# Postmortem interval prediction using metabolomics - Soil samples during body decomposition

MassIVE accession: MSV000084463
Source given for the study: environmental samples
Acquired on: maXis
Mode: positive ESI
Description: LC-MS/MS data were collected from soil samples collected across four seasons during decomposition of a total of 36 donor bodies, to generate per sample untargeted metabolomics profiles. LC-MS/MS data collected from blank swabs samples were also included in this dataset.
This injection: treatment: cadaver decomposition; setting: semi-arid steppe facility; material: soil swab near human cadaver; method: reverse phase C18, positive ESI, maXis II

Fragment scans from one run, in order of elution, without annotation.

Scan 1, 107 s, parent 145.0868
mz,intensity
145.0887,100
144.1259,16
145.0485,16
144.1416,14

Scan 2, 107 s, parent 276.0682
mz,intensity
276.0659,100
274.1744,18
228.1633,17
258.0529,15
230.1566,14
139.0795,13
238.1998,11
177.0291,10
258.1320,10
229.1591,10
233.1134,10
180.1016,9
132.0717,9
130.0570,8
217.0048,7
235.0442,7
128.0674,7
247.0983,6

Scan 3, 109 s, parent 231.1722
mz,intensity
231.1705,100
116.1094,19
106.0531,17
215.1190,17
152.1047,17
170.0615,17
101.0325,16
118.0773,16
214.1367,15
132.0981,14
196.1391,13
207.0654,12
215.1426,11
207.0419,9
203.1310,5
160.0861,3
202.9507,3

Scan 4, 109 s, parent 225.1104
mz,intensity
137.0953,100
143.0056,79
121.0692,74
164.0694,72
207.0401,69
107.0459,68
183.1100,63
197.0751,55
174.0509,54
212.0439,54

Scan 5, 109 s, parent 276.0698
mz,intensity
205.0788,100
276.0692,54
146.0616,34
118.0381,34
274.1392,30
258.0486,29
230.1153,29
189.0518,28
203.0994,26
210.1364,26
177.1512,25
202.0712,25
242.1218,25
100.0815,24
274.1707,24
201.0918,23
166.0823,21
188.0669,21

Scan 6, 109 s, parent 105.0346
mz,intensity
105.0372,100
104.1074,56
105.0722,38
105.0072,32
105.1131,32

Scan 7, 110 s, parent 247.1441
mz,intensity
188.0727,100
247.1434,47
186.9605,31
189.0143,29
189.0654,25
132.1087,23
163.0733,20
231.1740,20
219.0625,19
162.1142,19
85.0306,17
204.0351,17
188.1292,12
170.0514,8
197.8070,6
118.0673,5

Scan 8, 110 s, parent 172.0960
mz,intensity
172.0964,100
126.0963,19
107.0820,13
161.9947,11
150.0143,11
156.1102,7
114.1249,5

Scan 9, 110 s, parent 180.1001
mz,intensity
105.0368,100
162.1310,71
120.0656,46
120.0881,45
132.0919,42
163.0762,41
95.0885,38
147.0986,34
121.0528,27
86.0895,20
145.1127,10

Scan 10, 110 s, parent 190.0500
mz,intensity
190.0527,100
162.0398,14
171.9768,13
155.1075,12
91.0542,11
162.0553,10
93.0603,9
181.0851,8
172.1208,7
112.8899,4

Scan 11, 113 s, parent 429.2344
mz,intensity
215.1396,100
187.1080,13
217.1451,6
216.1432,6
312.1640,6
213.1568,5
330.1649,4
213.0860,4
427.1017,4
131.8572,4
351.0038,3
169.0947,3
284.0491,3
129.1037,3
316.1286,3
185.1669,3
284.2019,3
88.1173,3

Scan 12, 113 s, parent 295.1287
mz,intensity
182.0132,100
166.0884,92
120.0812,48
132.1047,28
129.1099,28
225.0932,23
130.0512,21
120.0569,21
187.0776,20
253.1584,20
267.0641,20
121.0868,19
284.1583,18
175.1237,18
136.0083,17
166.0475,16
86.1001,15
165.0469,15

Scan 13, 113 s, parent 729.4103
mz,intensity
337.1024,100
430.2312,91
244.1326,67
431.2441,63
185.0974,54
370.0915,52
371.1199,50
372.1343,50
488.2162,50
157.0991,46
373.0794,46
256.0741,43
443.7241,43
352.1229,42
245.0957,42
431.2185,40
213.1449,39
617.2501,38

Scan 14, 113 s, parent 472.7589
mz,intensity
213.1622,100
185.1652,92
213.1404,46
300.1872,33
301.2050,29
231.0985,27
169.0986,27
214.1664,25
284.1232,24
256.1257,21
472.7624,19
129.0988,18
470.2678,18
338.1069,15
209.0866,15
362.2076,15
367.1806,15
238.1288,14

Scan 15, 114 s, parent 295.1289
mz,intensity
295.1320,100
182.0103,91
166.0858,71
186.0901,37
289.0793,36
248.1280,35
250.1138,33
120.0850,32
120.0481,27
278.0944,26
251.1474,26
213.1267,25
250.1474,25
169.1311,24
166.0556,23
132.0987,23
132.0801,22
137.0076,22

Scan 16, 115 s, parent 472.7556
mz,intensity
213.1627,100
185.1653,79
300.1913,45
362.2044,24
213.1342,23
214.1567,20
231.0975,20
284.1210,18
185.1260,17
129.1005,17
301.1928,16
185.0926,15
157.1031,14
186.1682,14
366.6829,13
470.2690,11
182.1363,10
325.2355,10

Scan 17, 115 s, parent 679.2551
mz,intensity
365.1339,100
337.0991,42
366.1394,16
446.2701,13
338.1000,5
367.1240,4
199.0994,3

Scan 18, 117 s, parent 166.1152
mz,intensity
128.0659,100
100.0834,32
149.0975,29
143.9951,28
123.1225,24
125.0900,24
115.1231,23
137.0656,18
161.9952,15
162.0126,15
84.9599,14
108.0924,7
129.0668,6

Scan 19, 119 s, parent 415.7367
mz,intensity
213.1604,100
185.1661,97
412.2139,16
244.1121,15
300.2039,14
406.7377,14
226.1171,13
186.1713,12
284.1318,12
415.7316,12
185.0760,11
315.1773,11
185.0983,11
100.0754,10
157.0959,10
120.0629,9
371.1649,9
413.2179,9

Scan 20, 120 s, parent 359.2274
mz,intensity
213.1597,100
359.2293,97
163.0737,74
185.1630,30
214.1639,19
171.1053,17
261.1588,16
118.0899,15
180.1002,15
260.1665,15
121.0621,13
129.0905,13
291.0779,11
314.2114,11
143.0827,11
190.1378,9
180.1264,9
186.0775,9

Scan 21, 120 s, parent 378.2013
mz,intensity
263.1395,100
116.0699,72
235.1505,37
264.1436,31
237.1528,26
235.1198,25
136.0774,25
167.0706,23
143.0416,22
378.1999,21
166.1314,19
279.1411,19
356.1930,17
113.0574,16
137.0854,16
227.0971,16
262.1696,16
172.0564,15

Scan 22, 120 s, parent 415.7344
mz,intensity
213.1584,100
185.1631,64
414.2176,39
133.0656,37
300.1920,34
237.1463,31
203.1032,30
284.1290,29
86.0973,29
185.0949,28
187.0847,26
414.1797,23
235.1183,21
219.1301,20
309.6646,19
245.0692,19
389.1692,18
248.1519,18

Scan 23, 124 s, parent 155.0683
mz,intensity
155.0696,100
127.1126,12
95.0875,11
112.0794,11
152.0434,10

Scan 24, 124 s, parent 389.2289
mz,intensity
389.2258,100
205.1157,12
203.1038,10
98.0968,7
130.0882,7
129.1064,6
207.1109,5
186.1252,5
131.0844,5
345.2239,5
203.0829,4
343.2164,4
205.0741,4
185.1240,4
147.1096,4
346.2298,4
128.0704,3
207.0800,3

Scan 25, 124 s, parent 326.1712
mz,intensity
326.1707,100
280.1603,52
281.1623,12
196.0986,8
213.1169,6
196.0459,5
262.1521,4
265.1546,4
308.1793,4
227.0939,4
307.1591,4
263.1560,4
188.0224,3
95.0627,3
229.1301,3
139.0490,3
235.1210,3
266.1621,3

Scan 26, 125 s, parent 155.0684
mz,intensity
155.0668,100
128.1454,17
112.1081,12
95.0860,9
128.1314,9
84.0894,7
93.0595,6
133.9695,5
109.1012,2
150.9393,2

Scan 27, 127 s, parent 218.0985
mz,intensity
170.0730,100
115.0744,82
207.0563,63
189.0426,44
161.0627,35
197.0716,32
171.0308,28
145.1062,27
84.9503,26
153.0171,23
87.0798,22
201.1070,22
142.9988,20
160.0554,20
164.9947,20
156.0820,19
105.0204,18
200.1531,18

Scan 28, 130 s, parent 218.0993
mz,intensity
170.0738,100
110.9731,68
173.0991,46
87.0836,45
196.0714,42
207.0538,42
215.0289,42
187.0997,42
199.1385,42
200.1203,42
115.0548,41
154.0670,41
189.0487,39
116.0669,39
199.1588,39
165.0066,36
213.0668,35
199.0984,35

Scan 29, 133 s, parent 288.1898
mz,intensity
157.0997,100
129.1021,43
132.1009,37
242.1709,36
218.1406,21
189.1290,20
243.1771,20
269.1664,17
243.1501,16
269.1413,16
269.1927,16
155.0675,15
270.1476,15
175.0936,14
157.0760,13
230.1400,12
232.1354,12
170.1503,12

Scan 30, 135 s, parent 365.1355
mz,intensity
365.1346,100
217.1221,20
363.1688,9
346.1699,5
238.1232,5
277.0925,4
128.0786,3
190.1148,3
348.1520,3
244.1437,3
103.0539,3
153.0531,3
191.1098,3
199.1503,3
84.0910,3
137.0417,3
86.0969,3
320.1263,3
